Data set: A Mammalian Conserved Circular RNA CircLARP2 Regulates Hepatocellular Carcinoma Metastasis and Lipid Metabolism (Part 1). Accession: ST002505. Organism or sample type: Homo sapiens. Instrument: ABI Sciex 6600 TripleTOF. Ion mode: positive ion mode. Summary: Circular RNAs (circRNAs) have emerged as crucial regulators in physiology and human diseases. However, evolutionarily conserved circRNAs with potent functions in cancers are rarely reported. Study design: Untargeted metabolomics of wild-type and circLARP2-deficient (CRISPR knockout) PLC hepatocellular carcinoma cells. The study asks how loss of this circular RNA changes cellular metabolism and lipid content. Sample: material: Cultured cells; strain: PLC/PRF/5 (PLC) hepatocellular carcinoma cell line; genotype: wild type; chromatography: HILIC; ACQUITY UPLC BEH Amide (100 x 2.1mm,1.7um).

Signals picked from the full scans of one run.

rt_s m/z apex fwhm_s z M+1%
518 628.5856 1.9e6 4 - -
518 864.5035 1.9e6 6 - -
518 747.5999 1.7e6 5 - -
518 880.6325 1.6e6 6 - -
519 738.5053 2.6e7 6 1 43
519 597.4862 6.9e6 7 1 41
519 878.5723 5.3e6 9 - -
519 762.5625 3.2e6 7 1 62
519 1022.6596 3.0e6 6 1 61
520 1340.8956 9.4e6 7 2 186
520 1062.6522 7.8e6 6 1 60
520 883.5286 6.2e6 7 1 40
520 810.6011 5.6e6 7 1 57
520 906.6032 3.9e6 7 - -
520 861.5468 3.7e6 9 - -
520 822.5260 3.5e6 7 1 57
520 536.5023 3.4e6 7 1 34
520 736.5831 2.9e6 7 - -
520 870.5209 2.5e6 8 - -
521 1040.6701 6.5e6 7 1 63
521 366.1384 1.9e6 7 - -
521 894.6010 1.6e6 9 - -
522 686.5082 4.4e6 5 1 42
522 879.5752 2.8e6 7 - -
522 715.5731 1.5e7 9 1 49
522 688.5256 1.4e7 18 1 37
522 738.5420 5.5e6 11 1 52
522 737.5540 2.4e6 7 - -
523 828.5492 1.9e7 8 1 40
523 764.5204 4.8e6 7 1 39
523 752.5566 3.8e6 10 1 45
523 1498.0790 3.7e6 7 1 79
523 844.5224 2.7e6 9 1 48
523 725.5545 1.7e6 12 - -
524 720.4965 4.3e6 9 1 42
524 808.5066 3.8e6 12 1 44
524 1448.0672 3.5e6 7 1 104
524 1458.0480 2.2e6 5 1 101
525 1474.0820 6.8e6 7 1 91
526 1436.0651 6.5e6 6 1 109
526 1524.0997 3.9e6 8 1 108
526 1563.1171 2.1e6 6 - -
526 1496.0628 2.1e6 8 1 110
527 741.5513 1.1e7 7 1 40
527 651.5331 5.7e6 9 1 50
527 873.5453 4.1e6 7 1 66
527 613.5174 2.8e7 6 1 45
527 589.5176 1.0e7 8 1 43
527 895.5286 4.2e6 7 1 67
527 887.5614 4.0e6 12 - -
527 918.6037 2.4e6 7 1 61
527 1513.1004 1.9e6 10 - -
528 776.5565 1.8e7 8 1 45
528 890.5716 5.0e6 7 1 54
528 866.5733 1.9e6 7 - -
529 712.5247 8.3e6 7 1 42
529 584.5599 7.7e6 7 1 38
529 904.5885 5.9e6 11 1 50
529 882.5987 4.6e6 9 1 66
529 909.5441 3.9e6 10 1 50
529 750.5051 3.2e6 6 1 44
530 834.5846 1.2e7 9 1 39
530 1047.6925 4.7e6 4 - -
530 932.6197 2.8e6 12 1 39
530 850.5941 1.6e6 12 - -
531 1065.7019 1.7e7 7 1 63
531 1110.7604 5.5e6 7 1 69
531 313.2728 4.5e6 23 - -
531 1406.8092 4.0e6 6 1 66
531 790.5324 3.7e6 9 1 45
531 1103.6586 3.3e6 6 1 73
531 816.6450 3.2e6 9 - -
531 639.5331 9.2e6 7 1 42
531 888.5657 2.5e6 12 - -
531 1500.0954 2.4e6 18 1 96
532 714.5048 1.7e7 7 1 44
532 573.4866 6.5e6 8 1 41
532 1384.8293 5.2e6 7 1 69
532 611.5384 5.1e6 7 1 49
532 752.5797 3.3e6 7 1 43
532 526.5180 3.0e6 7 1 38
532 786.5284 3.0e6 14 1 63
532 1462.0813 2.8e6 7 1 89
532 820.6069 2.2e6 6 1 54
532 838.6296 2.1e6 5 - -
532 916.5864 1.8e6 8 - -
532 736.4868 1.7e6 7 - -
533 766.5326 2.6e7 14 1 49
533 804.5497 1.4e7 12 1 43
533 834.5224 2.3e6 6 1 53
533 564.5053 1.9e6 13 - -
533 1488.0933 1.9e6 5 1 91
533 1527.1164 1.6e6 8 - -
534 748.5117 5.1e6 12 1 50
534 708.4941 1.7e6 5 - -
534 860.6074 7.7e6 7 1 45
534 856.5836 7.4e6 7 1 55
534 878.6175 5.2e6 6 1 54
534 900.6018 5.1e6 7 1 54
534 536.5023 5.1e6 7 1 32
535 1041.7021 3.2e6 6 1 55
536 862.6222 7.8e6 8 1 44
536 502.4971 6.9e6 7 1 31
536 598.4898 6.5e6 8 - -
536 662.4485 5.1e6 5 1 57
536 682.5597 4.5e6 7 1 53
536 815.5749 4.5e6 12 - -
536 563.5024 4.2e6 13 - -
536 1108.6274 2.1e6 8 1 51
536 734.5327 2.0e6 5 1 48
536 797.5756 2.0e6 11 - -
536 818.6590 1.9e6 9 1 41
537 777.6097 2.7e7 7 1 45
537 264.2679 2.4e7 8 1 19
537 1062.6309 1.1e7 8 1 54
537 844.6147 1.0e7 7 1 60
537 1069.7336 9.7e6 7 1 66
537 776.5198 7.3e6 7 1 56
537 282.2784 5.0e6 8 1 17
537 538.5183 3.8e6 9 1 38
537 760.5845 3.6e6 20 - -
537 799.5919 3.0e6 7 1 40
537 721.4593 1.9e6 7 - -
538 1210.8100 4.7e6 5 1 73
538 597.4864 1.7e7 7 - -
538 1238.8409 5.0e6 5 1 73
538 760.4840 4.7e6 7 1 42
538 1181.7485 2.5e6 6 1 78
538 884.6058 2.4e6 9 1 57
538 635.5013 2.1e6 8 - -
539 691.5736 1.3e7 7 1 45
539 814.5727 7.2e6 16 - -
539 816.5480 3.2e6 9 - -
539 798.5349 3.1e6 6 1 44
539 722.5667 2.5e6 7 1 37
539 779.5732 2.2e6 8 - -
539 599.4941 1.7e6 6 - -
539 761.5864 1.7e6 33 - -
539 662.5101 1.6e6 9 - -
540 714.5414 1.9e7 16 1 45
540 668.5447 7.7e6 5 1 45
540 858.5986 6.4e6 8 1 59
540 686.5551 4.8e6 6 1 57
540 816.5873 3.5e6 16 - -
541 820.5810 1.4e7 8 1 48
541 752.5185 1.4e7 5 1 56
541 636.4943 1.1e7 7 1 40
541 708.5391 9.3e6 6 1 38
541 506.4926 4.5e6 6 - -
541 797.5284 3.2e6 5 - -
541 728.5187 2.3e6 5 - -
541 793.5790 2.3e6 4 - -
541 883.5300 4.7e6 6 1 56
541 840.5878 1.7e6 5 - -
541 811.6011 1.7e6 4 - -
542 736.5838 7.9e6 6 1 41
542 933.5453 4.4e6 4 1 64
542 844.5800 4.0e6 5 - -
542 786.5017 3.4e6 4 - -
543 716.5559 2.0e7 14 1 45
543 844.5242 7.0e6 7 1 43
543 956.6210 4.3e6 3 1 61
543 746.5130 4.0e6 16 - -
543 556.5287 3.2e6 5 - -
543 534.4877 2.9e6 6 - -
543 615.5334 2.2e6 8 - -
544 623.5023 1.7e7 6 1 46
544 1536.0966 8.4e6 4 1 86
544 1525.1036 2.7e6 5 - -
545 928.5876 2.0e7 4 1 47
545 1550.1135 1.4e7 5 1 86
545 911.5626 1.4e7 5 1 76
545 750.5633 1.3e7 7 1 36
545 861.5453 1.1e7 5 1 40
545 878.5726 1.1e7 6 1 53
545 1562.1124 1.0e7 5 1 148
545 904.5898 9.2e6 7 1 62
545 908.6138 9.0e6 5 1 69
545 702.5412 6.1e6 9 - -
545 887.5597 5.3e6 9 - -
545 775.5453 4.3e6 7 - -
545 1634.1096 3.6e6 5 1 108
545 676.4893 3.6e6 4 - -
545 590.5211 3.3e6 3 - -
545 802.5720 1.2e7 7 1 46
545 1588.1306 8.1e6 6 1 92
545 1531.1126 6.1e6 4 1 122
545 1520.0986 2.8e6 3 - -
546 1570.1155 1.7e7 5 1 134
546 1447.1167 6.8e6 5 1 101
546 1576.1266 5.5e6 5 1 72
546 1565.1204 3.9e6 4 - -
547 1638.1452 1.5e7 6 1 118
547 707.5836 7.4e6 3 - -
547 217.9584 3.5e6 15 - -
548 1467.1216 1.5e7 4 1 94
548 1459.1171 1.1e7 5 1 92
549 686.5665 1.5e7 6 - -
549 676.5262 1.5e7 8 1 34
549 1485.1306 6.3e6 10 1 108
